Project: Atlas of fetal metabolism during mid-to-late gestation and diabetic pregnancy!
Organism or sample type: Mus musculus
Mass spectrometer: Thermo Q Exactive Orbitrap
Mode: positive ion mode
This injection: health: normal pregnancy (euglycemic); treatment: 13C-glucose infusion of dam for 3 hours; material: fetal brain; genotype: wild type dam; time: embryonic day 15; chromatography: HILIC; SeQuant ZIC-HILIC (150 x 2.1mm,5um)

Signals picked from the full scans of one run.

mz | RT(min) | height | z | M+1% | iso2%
340.189 | 12.37 | 2.7e4 | - | - | -
225.090 | 12.37 | 1.5e4 | - | - | -
130.125 | 12.37 | 1.5e4 | - | - | -
212.069 | 12.37 | 1.3e4 | - | - | -
154.086 | 12.37 | 1.0e4 | - | - | -
285.068 | 12.37 | 9.9e3 | - | - | -
283.282 | 12.37 | 9.8e3 | - | - | -
153.127 | 12.37 | 9.2e3 | - | - | -
130.070 | 12.37 | 8.8e3 | - | - | -
202.144 | 12.37 | 8.0e3 | - | - | -
490.164 | 12.43 | 1.5e5 | 1 | 25 | -
84.081 | 12.43 | 1.0e5 | - | - | -
129.102 | 12.43 | 6.7e4 | - | - | -
204.134 | 12.43 | 4.2e4 | - | - | -
260.171 | 12.43 | 3.3e4 | - | - | -
385.243 | 12.43 | 2.6e4 | - | - | -
290.268 | 12.43 | 1.9e4 | - | - | -
112.076 | 12.43 | 1.7e4 | - | - | -
264.159 | 12.43 | 1.0e4 | - | - | -
394.188 | 12.43 | 9.6e3 | - | - | -
468.243 | 12.43 | 8.9e3 | - | - | -
342.169 | 12.43 | 7.8e3 | - | - | -
147.066 | 12.48 | 2.1e5 | 1 | 8 | -
147.161 | 12.48 | 2.0e5 | 1 | 9 | -
191.102 | 12.48 | 1.5e5 | 1 | 12 | -
276.071 | 12.48 | 1.3e5 | 1 | 16 | -
147.092 | 12.48 | 1.1e5 | - | - | -
212.178 | 12.48 | 9.8e4 | - | - | -
212.055 | 12.48 | 7.9e4 | - | - | -
367.134 | 12.48 | 7.9e4 | 1 | 13 | -
286.055 | 12.48 | 7.9e4 | - | - | -
986.195 | 12.48 | 7.4e4 | 1 | 47 | -
258.060 | 12.48 | 6.9e4 | - | - | -
533.163 | 12.48 | 6.1e4 | 1 | 23 | -
147.120 | 12.48 | 5.9e4 | - | - | -
326.089 | 12.48 | 4.7e4 | - | - | -
679.268 | 12.48 | 4.5e4 | - | - | -
147.124 | 12.48 | 4.2e4 | - | - | -
643.145 | 12.48 | 3.1e4 | - | - | -
80.518 | 12.48 | 2.8e4 | - | - | -
981.239 | 12.48 | 2.6e4 | - | - | -
876.213 | 12.48 | 2.6e4 | - | - | -
813.208 | 12.48 | 2.4e4 | - | - | -
327.093 | 12.48 | 1.9e4 | - | - | -
207.092 | 12.48 | 1.7e4 | - | - | -
129.017 | 12.48 | 1.7e4 | - | - | -
215.102 | 12.48 | 1.6e4 | - | - | -
176.034 | 12.48 | 1.6e4 | - | - | -
344.227 | 12.48 | 1.4e4 | - | - | -
935.353 | 12.48 | 1.4e4 | - | - | -
111.007 | 12.48 | 1.4e4 | - | - | -
166.049 | 12.48 | 1.4e4 | - | - | -
164.092 | 12.48 | 1.1e4 | - | - | -
84.044 | 12.48 | 1.1e4 | - | - | -
130.102 | 12.48 | 1.0e4 | - | - | -
242.157 | 12.48 | 1.0e4 | - | - | -
344.127 | 12.48 | 9.1e3 | - | - | -
99.056 | 12.48 | 8.6e3 | - | - | -
187.107 | 12.48 | 8.1e3 | - | - | -
492.182 | 12.53 | 1.2e5 | - | - | -
212.014 | 12.53 | 1.2e5 | - | - | -
212.086 | 12.53 | 1.1e5 | - | - | -
353.118 | 12.53 | 9.7e4 | 1 | 17 | -
194.044 | 12.53 | 9.4e4 | - | - | -
213.094 | 12.53 | 7.8e4 | - | - | -
681.100 | 12.53 | 7.4e4 | 1 | 29 | -
322.096 | 12.53 | 7.3e4 | - | - | -
321.921 | 12.53 | 7.2e4 | - | - | -
571.119 | 12.53 | 4.9e4 | 1 | 25 | -
73.902 | 12.53 | 4.9e4 | - | - | -
322.012 | 12.53 | 4.6e4 | - | - | -
322.226 | 12.53 | 3.5e4 | - | - | -
492.139 | 12.53 | 3.5e4 | - | - | -
811.227 | 12.53 | 3.4e4 | 1 | 62 | -
212.136 | 12.53 | 3.2e4 | - | - | -
567.250 | 12.53 | 2.5e4 | - | - | -
546.158 | 12.53 | 2.5e4 | - | - | -
506.128 | 12.53 | 2.4e4 | - | - | -
262.050 | 12.53 | 2.4e4 | - | - | -
348.071 | 12.53 | 2.1e4 | - | - | -
240.050 | 12.53 | 2.1e4 | - | - | -
73.352 | 12.53 | 1.8e4 | - | - | -
323.070 | 12.53 | 1.6e4 | - | - | -
250.180 | 12.53 | 1.4e4 | - | - | -
422.035 | 12.53 | 1.1e4 | - | - | -
262.143 | 12.53 | 1.0e4 | - | - | -
177.054 | 12.53 | 9.2e3 | - | - | -
421.321 | 12.53 | 7.0e3 | - | - | -
174.123 | 12.59 | 7.4e4 | - | - | -
687.110 | 12.59 | 7.3e4 | 1 | 23 | -
251.160 | 12.59 | 6.6e4 | 1 | 25 | -
385.072 | 12.59 | 5.4e4 | 1 | 21 | -
229.154 | 12.59 | 5.2e4 | - | - | -
123.594 | 12.59 | 3.3e4 | - | - | -
401.049 | 12.59 | 2.9e4 | - | - | -
247.178 | 12.59 | 2.6e4 | - | - | -
257.179 | 12.59 | 2.3e4 | - | - | -
382.014 | 12.59 | 2.1e4 | - | - | -
703.079 | 12.59 | 1.6e4 | - | - | -
246.079 | 12.59 | 1.5e4 | - | - | -
410.175 | 12.59 | 1.5e4 | - | - | -
117.102 | 12.59 | 1.4e4 | - | - | -
439.209 | 12.59 | 1.3e4 | - | - | -
238.179 | 12.59 | 1.2e4 | - | - | -
171.053 | 12.59 | 9.9e3 | - | - | -
188.092 | 12.59 | 7.8e3 | - | - | -
147.133 | 12.64 | 1.1e5 | - | - | -
212.061 | 12.64 | 9.6e4 | - | - | -
212.130 | 12.64 | 7.6e4 | 1 | 11 | -
212.108 | 12.64 | 7.4e4 | - | - | -
322.143 | 12.64 | 2.9e4 | - | - | -
382.200 | 12.64 | 2.5e4 | - | - | -
216.631 | 12.64 | 2.0e4 | - | - | -
833.210 | 12.64 | 1.7e4 | - | - | -
300.194 | 12.64 | 1.4e4 | - | - | -
186.123 | 12.64 | 1.4e4 | - | - | -
256.175 | 12.64 | 1.2e4 | - | - | -
115.075 | 12.64 | 1.1e4 | - | - | -
189.113 | 12.64 | 1.0e4 | - | - | -
215.164 | 12.64 | 9.8e3 | - | - | -
212.128 | 12.69 | 1.0e5 | 1 | 8 | -
177.102 | 12.69 | 3.5e4 | - | - | -
212.114 | 12.69 | 2.4e4 | - | - | -
316.161 | 12.69 | 1.7e4 | - | - | -
423.031 | 12.69 | 1.7e4 | - | - | -
246.284 | 12.69 | 1.4e4 | - | - | -
534.127 | 12.69 | 1.3e4 | - | - | -
270.180 | 12.69 | 1.2e4 | - | - | -
459.048 | 12.69 | 1.1e4 | - | - | -
392.287 | 12.69 | 9.7e3 | - | - | -
104.082 | 12.69 | 7.5e3 | - | - | -
366.040 | 12.75 | 1.1e5 | 1 | 17 | -
160.075 | 12.75 | 3.3e4 | - | - | -
388.022 | 12.75 | 3.0e4 | - | - | -
407.054 | 12.75 | 2.5e4 | - | - | -
363.046 | 12.75 | 2.3e4 | - | - | -
212.111 | 12.75 | 1.8e4 | - | - | -
289.053 | 12.75 | 1.7e4 | - | - | -
464.017 | 12.75 | 1.5e4 | - | - | -
464.003 | 12.75 | 1.3e4 | - | - | -
267.071 | 12.75 | 1.1e4 | - | - | -
442.022 | 12.75 | 1.0e4 | - | - | -
184.133 | 12.75 | 7.8e3 | - | - | -
198.123 | 12.75 | 7.7e3 | - | - | -
186.112 | 12.75 | 7.4e3 | - | - | -
150.076 | 12.75 | 7.1e3 | - | - | -
212.052 | 12.80 | 2.5e4 | - | - | -
231.069 | 12.80 | 2.3e4 | - | - | -
249.067 | 12.80 | 1.6e4 | - | - | -
225.052 | 12.80 | 8.3e3 | - | - | -
128.107 | 12.80 | 7.4e3 | - | - | -
468.242 | 12.80 | 6.9e3 | - | - | -
175.059 | 12.85 | 1.1e5 | 1 | 18 | -
257.152 | 12.85 | 4.4e4 | - | - | -
146.980 | 12.85 | 2.1e4 | - | - | -
621.442 | 12.85 | 1.6e4 | - | - | -
87.079 | 12.85 | 8.3e3 | - | - | -
240.170 | 12.85 | 7.0e3 | - | - | -
175.179 | 12.91 | 1.7e5 | 1 | 8 | -
386.206 | 12.91 | 1.5e5 | 1 | 16 | -
146.165 | 12.91 | 7.7e4 | 1 | 8 | -
175.135 | 12.91 | 5.6e4 | - | - | -
175.087 | 12.91 | 5.1e4 | - | - | -
70.065 | 12.91 | 3.8e4 | - | - | -
175.137 | 12.91 | 2.6e4 | - | - | -
212.117 | 12.91 | 2.0e4 | - | - | -
83.061 | 12.91 | 7.8e3 | - | - | -
244.932 | 12.91 | 6.8e3 | - | - | -
187.096 | 12.91 | 6.5e3 | - | - | -
175.112 | 12.96 | 1.5e5 | - | - | -
158.092 | 12.96 | 1.4e5 | 1 | 7 | -
175.109 | 12.96 | 8.1e4 | - | - | -
175.103 | 12.96 | 5.2e4 | - | - | -
175.131 | 12.96 | 4.8e4 | - | - | -
180.044 | 12.96 | 4.1e4 | - | - | -
219.108 | 12.96 | 3.9e4 | - | - | -
130.097 | 12.96 | 2.7e4 | - | - | -
349.229 | 12.96 | 2.5e4 | - | - | -
179.132 | 12.96 | 1.9e4 | - | - | -
253.096 | 12.96 | 1.7e4 | - | - | -
124.041 | 12.96 | 1.3e4 | - | - | -
73.064 | 12.96 | 1.0e4 | - | - | -
218.138 | 12.96 | 1.0e4 | - | - | -
235.098 | 12.96 | 9.9e3 | - | - | -
74.024 | 12.96 | 9.3e3 | - | - | -
342.169 | 12.96 | 8.2e3 | - | - | -
200.164 | 12.96 | 8.1e3 | - | - | -
202.107 | 12.96 | 7.8e3 | - | - | -
219.082 | 13.02 | 9.4e4 | 1 | 9 | -
178.129 | 13.02 | 5.7e4 | - | - | -
238.114 | 13.02 | 3.9e4 | - | - | -
295.077 | 13.02 | 2.2e4 | - | - | -
213.074 | 13.02 | 2.0e4 | - | - | -
371.211 | 13.02 | 1.6e4 | - | - | -
317.059 | 13.02 | 1.5e4 | - | - | -
259.075 | 13.02 | 1.4e4 | - | - | -
235.056 | 13.02 | 1.3e4 | - | - | -
118.052 | 13.02 | 1.1e4 | - | - | -
169.086 | 13.02 | 8.2e3 | - | - | -
151.086 | 13.02 | 6.5e3 | - | - | -
153.091 | 13.02 | 6.4e3 | - | - | -
314.178 | 13.02 | 5.9e3 | - | - | -
175.111 | 13.07 | 1.8e5 | - | - | -
175.106 | 13.07 | 3.7e4 | - | - | -
254.092 | 13.07 | 2.4e4 | - | - | -
237.080 | 13.07 | 2.4e4 | - | - | -
165.067 | 13.07 | 1.8e4 | - | - | -
391.052 | 13.07 | 1.6e4 | - | - | -
277.072 | 13.07 | 1.4e4 | - | - | -
179.090 | 13.07 | 1.2e4 | - | - | -
354.035 | 13.07 | 1.1e4 | - | - | -
157.108 | 13.07 | 1.0e4 | - | - | -
200.183 | 13.07 | 8.9e3 | - | - | -
222.920 | 13.07 | 8.2e3 | - | - | -
180.904 | 13.07 | 7.9e3 | - | - | -
145.097 | 13.07 | 7.5e3 | - | - | -
192.167 | 13.07 | 7.2e3 | - | - | -
175.311 | 13.07 | 6.5e3 | - | - | -
92.071 | 13.07 | 6.0e3 | - | - | -
255.097 | 13.13 | 8.4e4 | 1 | 13 | -
203.006 | 13.13 | 2.2e4 | - | - | -
284.196 | 13.13 | 1.5e4 | - | - | -
330.072 | 13.13 | 1.2e4 | - | - | -
239.932 | 13.13 | 8.7e3 | - | - | -
217.082 | 13.13 | 8.7e3 | - | - | -
186.912 | 13.13 | 7.1e3 | - | - | -
164.067 | 13.18 | 1.4e5 | 1 | 5 | 15
175.059 | 13.18 | 1.4e5 | - | - | -
142.948 | 13.18 | 6.5e4 | - | - | -
163.033 | 13.18 | 1.6e4 | - | - | -
176.961 | 13.18 | 1.0e4 | - | - | -
318.938 | 13.18 | 9.2e3 | - | - | -
185.117 | 13.18 | 8.6e3 | - | - | -
249.196 | 13.18 | 7.9e3 | - | - | -
336.914 | 13.18 | 7.9e3 | - | - | -
394.188 | 13.18 | 7.7e3 | - | - | -
242.907 | 13.18 | 6.8e3 | - | - | -
268.190 | 13.18 | 6.1e3 | - | - | -
177.054 | 13.18 | 6.0e3 | - | - | -
153.051 | 13.18 | 5.5e3 | - | - | -
217.950 | 13.24 | 1.7e4 | - | - | -
125.038 | 13.24 | 1.3e4 | - | - | -
313.982 | 13.24 | 9.0e3 | - | - | -
200.128 | 13.24 | 7.9e3 | - | - | -
82.014 | 13.24 | 7.3e3 | - | - | -
140.021 | 13.24 | 6.7e3 | - | - | -
299.305 | 13.24 | 6.4e3 | - | - | -
100.040 | 13.24 | 5.5e3 | - | - | -
354.284 | 13.24 | 5.4e3 | - | - | -
123.040 | 13.30 | 9.0e4 | - | - | -
275.090 | 13.30 | 1.6e4 | - | - | -
400.886 | 13.30 | 1.2e4 | - | - | -
218.984 | 13.30 | 1.2e4 | - | - | -
396.913 | 13.30 | 1.2e4 | - | - | -
198.943 | 13.30 | 8.4e3 | - | - | -
190.957 | 13.30 | 7.6e3 | - | - | -
215.016 | 13.30 | 7.1e3 | - | - | -
146.117 | 13.30 | 6.6e3 | - | - | -
84.045 | 13.30 | 5.3e3 | - | - | -
175.182 | 13.35 | 8.3e4 | - | - | -
175.146 | 13.35 | 6.3e4 | - | - | -
212.063 | 13.35 | 5.9e4 | - | - | -
212.131 | 13.35 | 4.6e4 | - | - | -
274.056 | 13.35 | 1.5e4 | - | - | -
212.114 | 13.35 | 1.3e4 | - | - | -
291.068 | 13.35 | 1.3e4 | - | - | -
158.922 | 13.35 | 9.7e3 | - | - | -
95.061 | 13.35 | 9.7e3 | - | - | -
226.179 | 13.35 | 7.3e3 | - | - | -
180.086 | 13.35 | 6.1e3 | - | - | -
225.195 | 13.35 | 5.9e3 | - | - | -
193.001 | 13.35 | 5.9e3 | - | - | -
286.200 | 13.35 | 5.8e3 | - | - | -
284.294 | 13.35 | 5.8e3 | - | - | -
213.123 | 13.35 | 5.7e3 | - | - | -
260.010 | 13.35 | 5.0e3 | - | - | -
91.054 | 13.35 | 5.0e3 | - | - | -
189.165 | 13.41 | 1.6e4 | - | - | -
322.909 | 13.41 | 1.2e4 | - | - | -
391.960 | 13.41 | 1.0e4 | - | - | -
89.071 | 13.41 | 9.0e3 | - | - | -
118.073 | 13.41 | 7.3e3 | - | - | -
157.080 | 13.41 | 6.6e3 | - | - | -
451.118 | 13.47 | 6.7e4 | 1 | 23 | 16
473.101 | 13.47 | 3.2e4 | 1 | 26 | -
189.124 | 13.47 | 2.5e4 | - | - | -
242.999 | 13.47 | 1.2e4 | - | - | -
216.159 | 13.47 | 5.0e3 | - | - | -
142.122 | 13.47 | 4.9e3 | - | - | -
137.984 | 13.52 | 3.4e4 | - | - | -
252.163 | 13.52 | 3.0e4 | - | - | -
189.161 | 13.52 | 2.3e4 | - | - | -
223.954 | 13.52 | 1.2e4 | - | - | -
201.972 | 13.52 | 1.2e4 | - | - | -
96.958 | 13.52 | 1.1e4 | - | - | -
189.169 | 13.52 | 1.0e4 | - | - | -
242.157 | 13.52 | 7.9e3 | - | - | -
232.117 | 13.52 | 6.2e3 | - | - | -
212.014 | 13.58 | 6.5e4 | - | - | -
190.131 | 13.58 | 5.8e4 | - | - | -
144.113 | 13.58 | 3.9e4 | - | - | -
122.006 | 13.58 | 3.3e4 | - | - | -
211.116 | 13.58 | 3.2e4 | - | - | -
400.222 | 13.58 | 1.8e4 | - | - | -
212.074 | 13.58 | 1.3e4 | - | - | -
212.140 | 13.58 | 1.3e4 | - | - | -
172.108 | 13.58 | 9.5e3 | - | - | -
233.098 | 13.58 | 9.5e3 | - | - | -
134.081 | 13.58 | 7.3e3 | - | - | -
252.130 | 13.58 | 6.7e3 | - | - | -
172.169 | 13.58 | 4.9e3 | - | - | -
189.203 | 13.64 | 3.3e4 | - | - | -
220.925 | 13.64 | 2.1e4 | - | - | -
189.142 | 13.64 | 1.7e4 | - | - | -
189.123 | 13.64 | 1.4e4 | - | - | -
189.067 | 13.69 | 2.6e4 | - | - | -
157.028 | 13.69 | 1.0e4 | - | - | -
151.086 | 13.69 | 5.8e3 | - | - | -
112.051 | 13.69 | 5.1e3 | - | - | -
212.179 | 13.75 | 5.7e4 | - | - | -
112.076 | 13.75 | 5.3e3 | - | - | -
205.118 | 13.75 | 5.3e3 | - | - | -
306.851 | 13.81 | 1.2e4 | - | - | -
104.043 | 13.81 | 8.1e3 | - | - | -
118.082 | 13.81 | 4.8e3 | - | - | -
274.959 | 13.87 | 7.9e4 | - | - | -
262.887 | 13.87 | 7.1e4 | - | - | -
284.869 | 13.87 | 4.2e4 | - | - | -
279.914 | 13.87 | 4.1e4 | - | - | -
325.896 | 13.87 | 1.1e4 | - | - | -
278.861 | 13.87 | 8.3e3 | - | - | -
360.905 | 13.87 | 7.8e3 | - | - | -
710.219 | 13.87 | 7.0e3 | - | - | -
173.117 | 13.87 | 6.8e3 | - | - | -
300.843 | 13.87 | 6.7e3 | - | - | -
366.909 | 13.87 | 6.3e3 | - | - | -
469.019 | 13.87 | 6.3e3 | - | - | -
320.927 | 13.87 | 4.9e3 | - | - | -
473.974 | 13.87 | 4.9e3 | - | - | -
500.803 | 13.87 | 4.3e3 | - | - | -
490.892 | 13.92 | 6.5e3 | - | - | -
495.847 | 13.92 | 6.1e3 | - | - | -
212.127 | 13.99 | 5.2e4 | - | - | -
104.099 | 13.99 | 9.2e3 | - | - | -
104.082 | 13.99 | 6.0e3 | - | - | -
274.175 | 13.99 | 5.7e3 | - | - | -
104.074 | 14.04 | 4.5e3 | - | - | -
212.062 | 14.10 | 5.5e4 | - | - | -
227.138 | 14.10 | 3.7e3 | - | - | -
104.059 | 14.16 | 6.6e3 | - | - | -
161.092 | 14.16 | 4.8e3 | - | - | -
337.898 | 14.22 | 1.4e5 | - | - | -
354.925 | 14.22 | 1.0e5 | - | - | -
212.058 | 14.22 | 4.9e4 | - | - | -
359.880 | 14.22 | 3.7e4 | - | - | -
342.853 | 14.22 | 3.5e4 | - | - | -
364.835 | 14.22 | 3.2e4 | - | - | -
386.817 | 14.22 | 1.1e4 | - | - | -
212.074 | 14.22 | 9.9e3 | - | - | -
405.849 | 14.22 | 7.5e3 | - | - | -
342.201 | 14.22 | 7.3e3 | - | - | -
270.180 | 14.22 | 6.7e3 | - | - | -
468.857 | 14.22 | 4.9e3 | - | - | -
171.120 | 14.22 | 4.7e3 | - | - | -
200.201 | 14.22 | 4.6e3 | - | - | -
143.070 | 14.22 | 4.5e3 | - | - | -
400.895 | 14.28 | 1.1e4 | - | - | -
416.871 | 14.28 | 5.3e3 | - | - | -
104.067 | 14.28 | 4.4e3 | - | - | -
156.138 | 14.28 | 3.9e3 | - | - | -
212.173 | 14.34 | 2.5e4 | - | - | -
148.079 | 14.34 | 4.8e3 | - | - | -
204.159 | 14.34 | 4.6e3 | - | - | -
211.169 | 14.40 | 4.1e3 | - | - | -
306.180 | 14.52 | 4.4e3 | - | - | -
123.007 | 14.52 | 4.4e3 | - | - | -
161.999 | 14.52 | 3.7e3 | - | - | -
193.094 | 14.57 | 6.5e4 | - | - | -
261.120 | 14.57 | 3.6e4 | - | - | -
203.052 | 14.57 | 8.3e3 | - | - | -
274.930 | 14.57 | 6.8e3 | - | - | -
201.159 | 14.57 | 5.3e3 | - | - | -
206.139 | 14.57 | 4.5e3 | - | - | -
142.052 | 14.57 | 4.5e3 | - | - | -
172.110 | 14.57 | 4.3e3 | - | - | -
331.001 | 14.57 | 4.1e3 | - | - | -
454.868 | 14.63 | 7.5e3 | - | - | -
136.946 | 14.63 | 4.6e3 | - | - | -
202.918 | 14.63 | 4.4e3 | - | - | -
268.103 | 14.63 | 4.2e3 | - | - | -
166.050 | 14.63 | 3.8e3 | - | - | -
187.945 | 14.63 | 3.8e3 | - | - | -
153.050 | 14.69 | 5.3e3 | - | - | -
286.200 | 14.69 | 4.4e3 | - | - | -
353.206 | 14.69 | 3.6e3 | - | - | -
212.129 | 14.75 | 4.8e4 | - | - | -
212.058 | 14.75 | 3.1e4 | - | - | -
417.864 | 14.75 | 8.4e3 | - | - | -
497.886 | 14.75 | 8.3e3 | - | - | -
171.172 | 14.75 | 6.5e3 | - | - | -
